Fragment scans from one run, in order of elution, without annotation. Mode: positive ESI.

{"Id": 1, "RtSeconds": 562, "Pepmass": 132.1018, "ions": [[132.078,0.136],[132.103,1.000]]}

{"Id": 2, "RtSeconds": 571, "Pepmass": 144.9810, "ions": [[103.022,0.078],[121.966,1.000],[131.962,0.083],[144.979,0.606]]}

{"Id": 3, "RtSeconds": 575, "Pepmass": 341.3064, "ions": [[148.182,0.035],[163.078,0.174],[198.046,0.132],[247.180,0.085],[293.988,0.134],[299.286,0.099],[321.276,0.057],[341.308,1.000]]}

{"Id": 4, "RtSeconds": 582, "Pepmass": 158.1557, "ions": [[95.076,0.217],[115.970,0.281],[133.980,0.153],[158.155,1.000]]}

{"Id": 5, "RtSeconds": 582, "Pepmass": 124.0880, "ions": [[105.956,0.030],[124.087,1.000]]}

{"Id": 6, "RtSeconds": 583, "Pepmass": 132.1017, "ions": [[86.092,0.633],[86.178,0.051],[86.187,0.066],[86.276,0.059],[121.961,0.152],[132.099,1.000]]}

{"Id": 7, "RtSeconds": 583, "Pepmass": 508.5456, "ions": [[85.102,0.115],[154.092,0.059],[197.066,0.058],[209.188,0.070],[223.012,0.067],[254.264,0.067],[256.250,0.054],[256.270,0.105],[265.172,0.058],[270.321,0.100],[282.279,0.088],[283.280,0.055],[284.298,0.138],[285.210,0.055],[285.283,0.078],[295.152,0.062],[299.315,0.048],[327.999,0.054],[391.308,0.053],[393.308,0.067],[448.391,0.061],[491.407,0.061],[502.484,0.052],[504.115,0.048],[506.334,0.102],[506.566,0.082],[506.592,0.100],[508.542,1.000]]}

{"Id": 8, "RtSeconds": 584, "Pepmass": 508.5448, "ions": [[85.102,0.064],[97.059,0.022],[153.160,0.026],[183.199,0.053],[253.262,0.040],[254.244,0.110],[255.254,0.048],[257.247,0.036],[257.271,0.032],[282.283,0.086],[284.280,0.019],[293.205,0.031],[299.299,0.028],[312.774,0.034],[375.178,0.030],[379.348,0.016],[386.885,0.041],[396.977,0.052],[447.360,0.033],[469.390,0.043],[472.460,0.048],[501.926,0.029],[506.924,0.013],[508.546,1.000]]}

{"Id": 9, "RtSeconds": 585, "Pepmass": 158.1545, "ions": [[102.097,0.095],[158.155,1.000]]}

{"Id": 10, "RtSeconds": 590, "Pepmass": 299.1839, "ions": [[153.053,0.153],[156.090,0.086],[180.141,0.120],[229.194,0.111],[253.169,0.100],[257.238,0.089],[283.170,0.056],[297.121,0.100],[297.241,0.159],[299.181,1.000]]}

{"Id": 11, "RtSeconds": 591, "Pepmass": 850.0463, "ions": [[170.089,0.076],[175.132,0.171],[230.940,0.067],[233.985,0.114],[245.942,0.086],[251.904,0.082],[279.890,0.069],[329.234,0.078],[356.061,0.080],[359.947,0.076],[403.958,0.071],[431.881,0.127],[451.941,0.084],[452.918,0.065],[481.084,0.137],[551.512,0.076],[655.965,0.108],[675.886,0.078],[675.998,0.253],[685.185,0.069],[695.985,0.065],[696.998,0.080],[807.867,0.110],[808.005,1.000],[809.022,0.159],[809.997,0.078],[847.591,0.067],[850.039,0.486]]}

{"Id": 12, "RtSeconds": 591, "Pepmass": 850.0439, "ions": [[167.118,0.078],[183.146,0.074],[222.949,0.058],[223.072,0.086],[225.046,0.075],[228.867,0.074],[240.007,0.075],[266.978,0.078],[287.972,0.083],[355.072,0.097],[355.185,0.111],[371.102,0.097],[372.108,0.085],[431.926,0.060],[437.938,0.056],[446.146,0.089],[515.441,0.064],[517.289,0.064],[563.962,0.081],[583.965,0.088],[635.833,0.053],[635.966,0.064],[675.981,0.080],[685.373,0.056],[807.987,1.000],[808.988,0.177],[809.030,0.081],[850.054,0.259]]}

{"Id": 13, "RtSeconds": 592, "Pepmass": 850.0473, "ions": [[167.941,0.072],[223.062,0.066],[227.900,0.072],[227.927,0.056],[258.959,0.079],[266.901,0.082],[299.881,0.093],[321.919,0.069],[323.152,0.059],[328.962,0.058],[399.219,0.051],[408.976,0.052],[441.997,0.052],[521.041,0.061],[523.935,0.069],[543.940,0.065],[563.971,0.061],[657.006,0.082],[675.985,0.081],[707.236,0.059],[795.400,0.071],[807.032,0.071],[807.773,0.131],[807.847,0.086],[807.904,0.146],[808.005,1.000],[808.997,0.126],[850.042,0.243]]}

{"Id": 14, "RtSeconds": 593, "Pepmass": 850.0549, "ions": [[175.982,0.068],[185.071,0.058],[223.065,0.057],[245.932,0.046],[249.913,0.084],[254.943,0.054],[286.935,0.053],[299.935,0.062],[316.933,0.086],[319.928,0.055],[355.060,0.046],[371.107,0.044],[391.913,0.042],[416.923,0.058],[431.920,0.051],[463.114,0.046],[465.114,0.060],[503.116,0.067],[523.931,0.051],[584.864,0.063],[675.942,0.040],[676.011,0.073],[765.867,0.054],[808.007,1.000],[808.160,0.042],[808.999,0.203],[810.014,0.051],[815.188,0.055]]}

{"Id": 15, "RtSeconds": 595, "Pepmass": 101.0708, "ions": [[100.110,0.094],[101.070,1.000],[101.112,0.046]]}

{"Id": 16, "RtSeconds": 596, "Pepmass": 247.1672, "ions": [[102.089,0.120],[124.052,0.150],[124.087,1.000],[125.094,0.077],[148.082,0.098],[163.957,0.064],[165.098,0.050],[166.081,0.083],[166.123,0.073],[178.963,0.054],[235.900,0.023],[242.855,0.057],[247.170,0.840]]}

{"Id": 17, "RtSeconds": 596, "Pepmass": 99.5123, "ions": [[83.089,0.921],[99.516,1.000]]}

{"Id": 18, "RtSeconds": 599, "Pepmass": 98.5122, "ions": [[77.992,0.223],[78.996,0.208],[87.004,0.406],[88.006,0.463],[97.008,1.000]]}

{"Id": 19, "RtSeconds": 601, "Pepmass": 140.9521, "ions": [[88.931,0.204],[88.954,0.067],[89.934,0.125],[90.946,0.179],[95.090,0.042],[97.969,0.578],[99.950,0.096],[100.928,0.114],[106.944,0.123],[107.957,0.100],[108.960,0.108],[113.963,0.541],[116.979,0.073],[118.945,0.148],[118.972,0.116],[125.918,0.127],[125.962,0.141],[126.972,0.114],[127.941,0.102],[128.968,0.098],[129.969,0.129],[130.962,0.104],[131.973,0.705],[133.983,0.106],[135.949,0.077],[140.953,1.000]]}

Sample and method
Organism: Staphylococcus epidermidis
MS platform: maXis
Run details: extract: methanol; setting: healthy human skin isolate; medium: Tryptic Soy Broth; material: bacterial culture supernatant extract
Dataset: Staphylococcus healthy skin isolates
